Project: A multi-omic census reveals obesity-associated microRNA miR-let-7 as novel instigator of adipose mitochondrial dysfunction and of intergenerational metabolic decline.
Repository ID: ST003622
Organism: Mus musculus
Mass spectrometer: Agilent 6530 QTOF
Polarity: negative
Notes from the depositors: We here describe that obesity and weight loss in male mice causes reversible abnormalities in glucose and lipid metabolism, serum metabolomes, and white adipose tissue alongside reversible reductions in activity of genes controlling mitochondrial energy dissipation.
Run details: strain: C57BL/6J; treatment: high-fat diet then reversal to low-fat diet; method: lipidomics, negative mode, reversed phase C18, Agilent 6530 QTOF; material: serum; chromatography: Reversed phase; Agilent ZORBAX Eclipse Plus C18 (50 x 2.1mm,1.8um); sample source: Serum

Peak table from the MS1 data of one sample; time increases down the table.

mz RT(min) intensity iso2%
449.007 11.10 1.9e3 -
581.036 11.10 1.5e3 -
958.970 11.10 1.3e3 -
195.083 11.10 1.1e3 -
397.226 11.11 1.4e3 -
253.030 11.12 2.0e3 -
605.006 11.12 1.5e3 -
465.013 11.12 1.3e3 -
325.183 11.13 2.6e3 -
724.991 11.13 1.3e3 -
663.017 11.13 1.2e3 -
522.997 11.14 1.3e3 -
130.943 11.14 1.2e3 -
217.121 11.15 2.5e3 -
990.985 11.15 1.2e3 -
225.997 11.15 1.1e3 -
155.028 11.15 1.8e3 -
241.091 11.15 1.3e3 -
170.007 11.15 1.1e3 -
363.250 11.16 1.6e3 -
181.068 11.16 1.5e3 -
401.135 11.16 1.4e3 -
359.187 11.16 1.1e3 -
282.251 11.17 2.5e3 -
240.979 11.17 2.4e3 -
227.200 11.17 1.9e3 -
365.262 11.17 1.2e3 -
547.016 11.17 1.2e3 -
489.293 11.17 1.2e3 -
155.001 11.18 3.1e3 -
256.236 11.18 2.8e3 -
389.289 11.18 1.8e3 -
415.305 11.18 1.4e3 -
376.101 11.19 2.5e3 -
337.231 11.19 2.3e3 -
352.213 11.19 1.7e3 -
403.119 11.19 1.6e3 -
292.200 11.19 1.2e3 -
160.977 11.19 2.1e3 -
134.047 11.19 2.0e3 -
241.216 11.19 1.6e3 -
604.999 11.19 1.4e3 -
827.002 11.19 1.3e3 -
745.006 11.19 1.2e3 -
192.959 11.19 1.2e3 -
215.032 11.19 1.1e3 -
319.230 11.20 2.4e3 -
613.005 11.20 2.3e3 -
358.995 11.20 1.8e3 -
284.267 11.20 1.7e3 -
421.157 11.21 2.3e3 -
203.029 11.21 1.9e3 -
212.099 11.21 1.4e3 -
271.086 11.21 1.1e3 -
768.999 11.21 1.1e3 -
238.998 11.22 1.6e3 -
367.356 11.22 1.6e3 -
294.179 11.22 1.5e3 -
297.151 11.22 1.5e3 -
160.058 11.22 1.3e3 -
422.993 11.22 1.2e3 -
635.020 11.22 1.1e3 -
266.151 11.22 1.1e3 -
217.122 11.23 2.6e3 -
299.143 11.24 1.6e3 -
511.016 11.24 1.4e3 -
1037.022 11.24 1.4e3 -
139.007 11.24 1.3e3 -
381.232 11.24 1.3e3 -
195.083 11.24 1.3e3 -
297.244 11.24 1.2e3 -
848.984 11.24 1.2e3 -
383.012 11.24 1.2e3 -
751.007 11.25 2.2e3 -
520.967 11.25 2.1e3 -
783.028 11.25 1.6e3 -
469.204 11.26 1.7e3 -
441.254 11.26 1.4e3 -
465.008 11.26 1.3e3 -
288.019 11.27 2.6e3 -
101.018 11.27 1.7e3 -
642.994 11.27 1.7e3 -
181.070 11.27 1.4e3 -
169.061 11.27 1.2e3 -
261.136 11.27 1.2e3 -
554.009 11.27 1.2e3 -
269.245 11.28 2.0e3 -
806.996 11.28 1.5e3 -
529.022 11.28 1.5e3 -
382.130 11.28 1.4e3 -
827.000 11.28 1.3e3 -
377.093 11.28 1.1e3 -
353.204 11.29 2.6e3 -
356.964 11.29 1.5e3 -
381.228 11.29 1.4e3 -
102.934 11.29 1.3e3 -
225.024 11.29 2.0e3 -
375.178 11.29 1.7e3 -
605.003 11.29 1.4e3 -
179.058 11.30 1.7e3 -
